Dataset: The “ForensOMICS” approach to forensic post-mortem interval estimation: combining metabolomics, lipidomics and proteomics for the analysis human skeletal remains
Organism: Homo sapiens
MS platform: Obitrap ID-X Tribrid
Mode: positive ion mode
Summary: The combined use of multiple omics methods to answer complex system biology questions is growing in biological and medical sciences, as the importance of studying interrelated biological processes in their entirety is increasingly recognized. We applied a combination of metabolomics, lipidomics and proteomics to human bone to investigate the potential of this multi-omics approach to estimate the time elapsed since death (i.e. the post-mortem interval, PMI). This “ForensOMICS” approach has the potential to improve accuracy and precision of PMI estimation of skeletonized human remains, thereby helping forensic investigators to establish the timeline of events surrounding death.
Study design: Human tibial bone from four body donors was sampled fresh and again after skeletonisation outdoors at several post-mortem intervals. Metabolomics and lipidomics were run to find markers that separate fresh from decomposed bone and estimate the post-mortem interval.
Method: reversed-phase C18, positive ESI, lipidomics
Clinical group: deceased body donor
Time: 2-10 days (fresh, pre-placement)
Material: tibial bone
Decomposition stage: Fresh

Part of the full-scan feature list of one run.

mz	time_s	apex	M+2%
673.4967	709	6.1e5	-
884.7715	711	1.9e6	-
902.7305	711	1.2e6	-
705.5842	711	8.5e5	-
912.8042	711	7.2e5	-
642.1136	711	6.6e5	-
568.4019	712	1.6e6	-
636.4477	712	1.4e6	-
581.7041	712	1.1e6	-
491.8775	712	1.0e6	-
552.6877	712	9.3e5	-
656.7893	712	6.1e5	-
928.7462	712	5.5e5	-
528.4075	712	1.2e6	-
949.8054	713	5.8e5	-
927.7425	713	9.2e5	-
611.3893	713	6.1e5	-
938.7824	714	7.0e5	-
890.7814	714	2.1e6	-
918.8143	714	1.6e6	-
907.7803	714	1.5e6	-
916.7980	714	1.3e6	-
841.6703	714	7.4e5	-
773.6632	714	5.3e5	-
948.8597	715	6.5e5	-
836.7705	715	5.9e5	-
1169.8553	716	2.3e6	-
920.8288	716	2.3e6	-
1096.7951	716	2.1e6	-
1140.8216	716	2.1e6	-
820.6492	716	1.7e6	-
862.7861	716	1.6e6	-
888.1125	716	1.5e6	-
521.4582	716	9.7e5	-
801.0649	716	9.4e5	-
989.6796	716	9.1e5	-
913.7699	716	8.3e5	-
922.8371	716	6.4e5	-
820.5992	716	6.1e5	-
894.8127	717	8.3e5	-
549.4889	717	6.9e5	-
688.4363	717	8.6e5	-
893.6833	717	8.3e5	-
814.1555	718	8.1e5	-
508.4589	718	5.3e5	-
906.7759	719	1.8e6	-
797.4993	719	1.6e6	-
921.8319	719	1.5e6	-
866.6001	719	1.3e6	-
1185.8503	719	1.2e6	-
888.6148	719	1.1e6	-
990.1809	719	9.9e5	-
547.4736	719	8.8e5	-
864.7644	719	8.6e5	-
842.0271	719	8.2e5	-
891.7848	719	8.0e5	-
628.4649	719	7.0e5	-
776.5747	719	6.7e5	-
710.4509	719	5.9e5	-
854.7221	719	5.8e5	-
815.5807	719	5.6e5	-
967.6663	719	1.2e6	-
931.6370	719	1.0e6	-
666.4237	719	5.7e5	-
526.3968	719	5.5e5	-
731.4604	720	2.1e6	-
775.4862	720	1.6e6	-
709.9490	720	1.5e6	-
919.6990	720	1.1e6	-
839.8557	720	1.1e6	-
903.1310	720	1.0e6	-
651.1227	720	1.0e6	-
452.3964	720	9.5e5	-
754.4759	720	7.8e5	-
469.3940	720	7.7e5	-
564.3603	720	7.5e5	-
439.3838	720	7.2e5	-
672.5273	720	6.2e5	-
614.4497	720	5.9e5	-
820.5196	720	5.3e5	-
888.8022	720	1.2e6	-
1012.1935	720	8.0e5	-
887.7854	720	6.3e5	-
680.8082	720	6.0e5	-
433.2847	720	6.0e5	-
1184.8469	721	2.2e6	-
846.8519	721	2.1e6	-
923.6396	721	1.9e6	-
844.5883	721	1.5e6	-
1097.7980	721	1.4e6	-
909.6238	721	1.3e6	-
1141.8247	721	1.2e6	-
841.5252	721	1.0e6	-
1170.8581	721	9.0e5	-
863.5384	721	8.7e5	-
885.5523	721	6.6e5	-
1125.8299	721	2.0e6	-
903.8130	721	1.6e6	-
1053.7711	721	1.4e6	-
946.1550	721	1.4e6	-
1009.7457	721	1.4e6	-
819.5125	721	1.2e6	-
867.6848	721	1.2e6	-
575.5049	721	1.0e6	-
798.0011	721	9.8e5	-
779.0504	721	9.7e5	-
953.6502	721	7.8e5	-
612.5058	721	7.3e5	-
672.4914	721	6.9e5	-
968.6708	721	6.4e5	-
894.7042	721	6.1e5	-
879.7341	722	2.2e6	-
946.7136	722	5.7e5	-
593.0900	723	9.3e5	-
945.7134	723	6.2e5	-
864.0393	723	5.9e5	-
865.5489	724	6.2e5	-
954.8497	724	5.5e5	-
881.1111	725	6.7e5	-
919.7149	725	7.4e5	-
782.7249	726	1.3e6	-
554.0607	726	1.2e6	-
968.1690	726	1.2e6	-
893.7009	726	1.1e6	-
624.9590	726	1.1e6	-
949.8046	726	8.0e5	-
940.8332	726	7.4e5	-
596.7140	726	6.3e5	-
1142.8277	726	5.8e5	-
641.7793	726	5.7e5	-
922.7872	726	1.9e6	-
932.8297	726	1.2e6	-
958.8450	726	9.2e5	-
621.8964	726	6.1e5	-
525.0445	726	5.8e5	-
948.8033	726	5.7e5	-
602.9458	728	6.1e5	-
933.8330	728	8.9e5	-
960.8574	728	6.5e5	-
918.8110	728	6.3e5	-
568.4018	729	1.4e6	-
597.7526	729	1.1e6	-
708.5133	729	9.6e5	-
493.6520	729	9.3e5	-
626.0651	729	5.9e5	-
478.9765	729	5.9e5	-
577.7455	730	2.1e6	-
550.9219	730	5.4e5	-
813.6955	731	2.1e6	15
855.6853	731	6.2e5	-
625.7303	732	5.4e5	-
519.0440	732	1.6e6	-
534.0539	732	1.6e6	-
890.8089	732	1.4e6	-
504.3689	732	9.8e5	-
552.6877	732	9.4e5	-
548.7293	733	1.8e6	-
563.7388	733	1.3e6	-
479.3112	733	5.8e5	-
881.7002	733	5.4e5	-
656.7888	733	5.4e5	-
695.4832	734	5.7e5	-
891.7421	735	1.9e6	22
533.7195	736	2.4e6	-
548.3948	736	2.2e6	-
578.0800	736	2.2e6	-
593.0897	736	1.4e6	-
651.4571	736	1.1e6	-
504.7036	736	8.0e5	-
581.7041	736	7.0e5	-
564.0731	736	6.7e5	-
661.9610	736	5.6e5	-
629.4710	736	5.4e5	-
483.3781	736	1.7e6	-
950.8186	736	1.4e6	-
636.4476	736	1.2e6	-
608.0997	736	5.5e5	-
508.6617	737	6.0e5	-
539.0511	738	1.2e6	-
483.8800	738	1.0e6	-
652.1260	738	5.5e5	-
583.4116	738	1.0e6	-
642.1137	738	6.6e5	-
611.3891	738	6.5e5	-
913.8037	738	5.4e5	-
912.8022	738	5.3e5	-
929.7580	739	1.8e6	27
469.3625	739	1.2e6	-
569.0705	739	7.7e5	-
598.4208	739	7.3e5	-
727.5287	739	5.8e5	-
510.0346	739	5.6e5	-
637.1162	740	7.0e5	-
592.4209	741	1.9e6	-
523.3370	741	7.5e5	-
705.5153	741	6.1e5	-
495.0252	741	5.5e5	-
563.4046	742	2.2e6	-
519.3784	742	1.8e6	-
666.1328	742	9.9e5	-
895.7152	742	8.6e5	-
643.9090	743	7.8e5	-
583.7461	743	6.9e5	-
514.3923	743	5.5e5	-
924.6420	743	1.4e6	-
856.7368	743	8.0e5	-
869.7004	743	8.0e5	-
906.6994	743	6.1e5	-
1011.6926	743	5.6e5	-
820.0156	744	1.2e6	-
863.5379	744	7.8e5	-
753.9751	744	1.3e6	-
891.8201	744	7.9e5	-
834.6147	744	6.1e5	-
1038.7810	745	9.8e5	-
575.5050	745	1.8e6	-
829.7171	745	8.4e5	-
508.6621	746	8.6e5	-
549.4895	746	2.0e6	-
947.7295	746	1.1e6	-
946.6570	746	1.0e6	-
853.7879	746	6.7e5	-
577.5201	747	1.3e6	-
819.5133	747	1.4e6	-
508.3279	747	7.6e5	-
883.1548	747	7.2e5	-
882.1341	748	1.0e6	-
612.7624	748	9.8e5	-
754.4745	748	7.4e5	-
859.1063	748	1.2e6	-
841.5246	748	9.7e5	-
968.6710	748	8.4e5	-
1184.8465	749	1.9e6	-
731.4605	749	1.8e6	-
965.7175	749	1.3e6	-
601.5206	749	1.2e6	-
797.5001	749	1.2e6	-
1170.8597	749	9.1e5	-
932.1373	749	8.3e5	-
603.5361	749	7.9e5	-
907.5663	749	5.8e5	-
1011.6917	749	5.4e5	-
1140.8209	749	2.4e6	-
866.0999	749	2.2e6	-
923.6394	749	2.2e6	-
1096.7951	749	2.2e6	-
753.4729	749	2.2e6	-
1125.8294	749	2.2e6	-
945.6540	749	1.6e6	-
844.5885	749	1.4e6	-
909.6249	749	1.2e6	-
1082.8082	749	1.0e6	-
990.1788	749	8.3e5	-
863.5376	749	8.2e5	-
745.5875	749	7.7e5	-
994.7533	749	7.7e5	-
584.4383	749	6.7e5	-
716.5547	749	5.6e5	-
866.6001	749	1.1e6	-
967.6663	749	9.6e5	-
688.4364	749	6.3e5	-
942.8488	750	8.8e5	-
703.5409	751	6.4e5	-
580.9325	751	5.4e5	-
907.7652	752	1.8e6	-
537.6778	753	1.0e6	-
895.7150	753	1.0e6	-
921.7338	753	8.7e5	-
695.4839	753	6.2e5	-
613.0969	754	6.4e5	-
528.4073	754	1.5e6	-
611.0549	754	6.9e5	-
514.3922	754	6.2e5	-
810.7559	755	1.3e6	-
846.7550	755	1.8e6	-
663.4560	755	1.8e6	-
680.4787	755	1.5e6	-
820.7395	755	1.2e6	-
872.7716	755	1.1e6	-
708.5131	755	8.9e5	-
932.7801	755	8.6e5	-
931.7741	755	7.6e5	-
419.3173	755	6.0e5	-
680.8082	756	8.4e5	-
611.3891	756	8.2e5	-
493.9864	756	6.7e5	-
673.4967	756	5.3e5	-
523.3371	757	7.4e5	-
539.7196	758	7.2e5	-
883.7156	759	6.4e5	-
841.7263	760	2.0e6	19
954.8483	760	1.5e6	-
952.8339	760	1.2e6	-
915.8202	760	1.3e6	-
534.3884	760	1.0e6	-
806.7608	760	7.1e5	-
780.7455	761	5.6e5	-
914.8182	762	1.7e6	-
636.4476	762	1.4e6	-
552.6878	762	9.0e5	-
581.7039	762	8.5e5	-
504.3689	762	8.0e5	-
942.8495	762	7.8e5	-
461.3653	762	6.5e5	-
909.7308	762	5.9e5	-
661.4890	763	5.3e5	-
598.0870	764	1.1e6	-
550.9216	764	6.4e5	-
577.7454	764	2.2e6	-
563.4045	766	2.4e6	-
548.3946	766	2.1e6	-
491.3757	766	1.9e6	-
519.0440	766	1.6e6	-
622.4412	766	1.5e6	-
651.4572	766	1.1e6	-
509.7003	766	1.0e6	-
583.7463	766	1.0e6	-
627.1034	766	9.0e5	-
567.3630	766	8.8e5	-
637.1161	766	8.2e5	-
554.3949	766	8.0e5	-
578.7484	766	6.0e5	-
864.0400	766	5.9e5	-
695.1493	766	5.5e5	-
592.4210	767	1.9e6	-
513.8902	767	1.7e6	-
553.7264	767	1.4e6	-
612.7622	767	8.5e5	-
478.9764	767	6.8e5	-
641.7791	767	6.0e5	-
578.0800	767	2.2e6	-
539.0509	767	1.3e6	-
593.0899	767	1.2e6	-
568.7361	767	1.2e6	-
524.7100	767	9.2e5	-
469.3624	767	9.1e5	-
508.3271	767	9.1e5	-
582.0383	767	7.0e5	-
602.9463	767	5.4e5	-
548.7292	768	2.4e6	-
621.7719	768	1.6e6	-
612.5057	768	7.9e5	-
596.7137	768	7.1e5	-
681.1422	768	5.7e5	-
464.6358	768	5.4e5	-
651.7917	768	6.3e5	-
583.4115	769	1.4e6	-
524.3756	769	1.3e6	-
493.6522	769	7.6e5	-
923.7452	770	8.0e5	-
753.4736	772	1.8e6	-
888.1130	772	1.6e6	-
945.6526	772	1.5e6	-
621.8961	772	9.7e5	-
1054.7738	772	8.3e5	-
886.0516	772	8.1e5	-
845.0908	772	8.0e5	-
1012.1932	772	7.9e5	-
870.4801	772	7.0e5	-
920.8551	772	6.8e5	-
666.4250	772	6.7e5	-
906.7025	772	6.4e5	-
775.4868	773	1.5e6	-
944.8637	773	1.3e6	-
967.6657	773	1.2e6	-
921.6921	773	1.2e6	-
615.4877	773	1.1e6	-
975.7614	773	9.2e5	-
917.8307	773	8.5e5	-
710.4498	773	8.3e5	-
703.5403	773	8.0e5	-
672.4921	773	7.1e5	-
958.8805	773	6.3e5	-
469.3944	773	6.1e5	-
577.5210	773	2.3e6	-
603.5366	773	2.3e6	-
1140.8206	773	2.3e6	29
1184.8476	773	2.1e6	-
861.6716	773	1.6e6	-
604.5403	773	1.6e6	-
884.1600	773	1.6e6	-
841.5251	773	1.5e6	-
869.5381	773	1.5e6	-
950.7454	773	1.0e6	-
989.6808	773	9.1e5	-
869.4883	773	8.5e5	-
656.4548	773	7.8e5	-
895.2268	773	7.7e5	-
931.6349	773	7.1e5	-
887.6107	774	2.3e6	-
865.5981	774	2.3e6	-
964.7160	774	2.2e6	-
731.4599	774	1.9e6	-
837.0916	774	1.8e6	-
797.4993	774	1.4e6	-
909.6227	774	1.3e6	-
819.5120	774	1.3e6	-
700.5594	774	1.2e6	-
859.1047	774	1.1e6	-
540.4484	774	1.0e6	-
